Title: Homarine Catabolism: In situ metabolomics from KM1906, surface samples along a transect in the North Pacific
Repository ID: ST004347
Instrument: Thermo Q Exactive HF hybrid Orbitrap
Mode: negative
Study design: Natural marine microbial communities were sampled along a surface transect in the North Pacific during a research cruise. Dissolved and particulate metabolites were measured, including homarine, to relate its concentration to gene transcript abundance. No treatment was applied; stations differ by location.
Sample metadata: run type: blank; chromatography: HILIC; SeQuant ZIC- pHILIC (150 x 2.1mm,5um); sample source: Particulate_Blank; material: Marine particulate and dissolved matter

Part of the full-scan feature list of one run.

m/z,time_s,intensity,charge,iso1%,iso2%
109.040,904,7.7e5,-,-,-
83.024,904,6.8e5,-,-,-
96.959,907,4.8e5,-,-,-
61.987,908,9.4e5,-,-,-
61.017,913,4.3e5,-,-,-
61.987,916,9.8e5,-,-,-
96.976,917,4.5e5,-,-,-
95.979,918,6.0e5,-,-,-
80.964,919,5.2e5,-,-,-
75.993,920,1.3e6,-,-,-
61.987,920,1.0e6,-,-,-
134.981,920,7.7e5,-,-,-
76.990,921,1.5e6,-,-,-
68.013,922,3.9e5,-,-,-
213.074,923,3.4e5,-,-,-
106.040,925,4.1e6,1,5,2
107.035,925,1.5e6,1,5,-
109.040,925,1.1e6,1,6,-
132.056,925,9.7e5,1,10,-
83.024,925,9.1e5,-,-,-
91.029,925,7.7e5,-,-,-
134.960,925,6.8e5,-,-,-
145.051,925,6.5e5,-,-,-
131.035,925,4.4e5,-,-,-
92.024,925,4.2e5,-,-,-
148.051,925,4.1e5,-,-,-
120.056,925,4.1e5,-,-,-
82.029,925,3.9e5,-,-,-
65.013,925,3.8e5,-,-,-
105.045,925,3.6e5,-,-,-
121.051,925,3.5e5,-,-,-
136.051,925,3.3e5,-,-,-
122.035,925,3.3e5,-,-,-
107.036,928,5.0e5,-,-,-
96.976,932,3.8e5,-,-,-
134.981,933,8.1e5,-,-,-
96.959,937,4.7e5,-,-,-
107.035,938,1.1e6,-,-,-
145.051,938,5.0e5,-,-,-
107.035,943,9.6e5,-,-,-
91.029,943,5.9e5,-,-,-
148.051,943,3.3e5,-,-,-
96.976,944,4.0e5,-,-,-
65.013,944,3.2e5,-,-,-
61.987,946,1.0e6,-,-,-
133.984,947,7.3e5,-,-,-
68.013,947,3.8e5,-,-,-
134.960,950,6.9e5,-,-,-
132.056,952,7.6e5,-,-,-
134.981,955,7.9e5,-,-,-
61.017,958,3.5e5,-,-,-
65.013,963,3.3e5,-,-,-
134.981,966,8.0e5,-,-,-
116.927,971,6.4e6,-,-,-
194.905,971,4.7e6,-,-,-
195.905,971,8.9e5,1,7,-
272.883,971,7.1e5,-,-,-
106.040,972,4.1e6,1,6,1
107.035,972,1.4e6,1,3,-
109.040,972,1.2e6,-,-,-
132.056,972,8.8e5,1,9,-
145.051,972,7.5e5,-,-,-
133.984,972,7.3e5,-,-,-
117.928,972,7.2e5,-,-,-
91.029,972,7.2e5,-,-,-
80.964,972,5.1e5,-,-,-
105.045,972,4.7e5,-,-,-
92.024,972,4.6e5,-,-,-
120.056,972,4.4e5,-,-,-
68.013,972,4.3e5,-,-,-
65.013,972,4.3e5,-,-,-
163.062,972,4.3e5,-,-,-
148.051,972,4.2e5,-,-,-
131.035,972,3.9e5,-,-,-
118.040,972,3.9e5,-,-,-
136.051,972,3.6e5,-,-,-
150.066,972,3.5e5,-,-,-
130.040,972,3.5e5,-,-,-
134.035,972,3.4e5,-,-,-
134.981,974,8.8e5,-,-,-
61.987,975,9.6e5,-,-,-
76.990,981,1.4e6,-,-,-
61.987,982,8.7e5,-,-,-
61.987,988,9.1e5,-,-,-
134.981,989,7.6e5,-,-,-
133.984,989,7.0e5,-,-,-
109.040,991,8.5e5,-,-,-
95.979,995,6.3e5,-,-,-
96.976,995,4.3e5,-,-,-
133.984,998,6.9e5,-,-,-
61.987,1001,8.9e5,-,-,-
133.984,1010,6.8e5,-,-,-
61.017,1010,4.7e5,-,-,-
61.987,1012,8.9e5,-,-,-
133.984,1013,7.2e5,1,7,-
61.987,1016,1.0e6,-,-,-
134.981,1016,7.8e5,-,-,-
109.040,1017,7.5e5,-,-,-
83.024,1017,6.9e5,-,-,-
83.024,1024,6.3e5,-,-,-
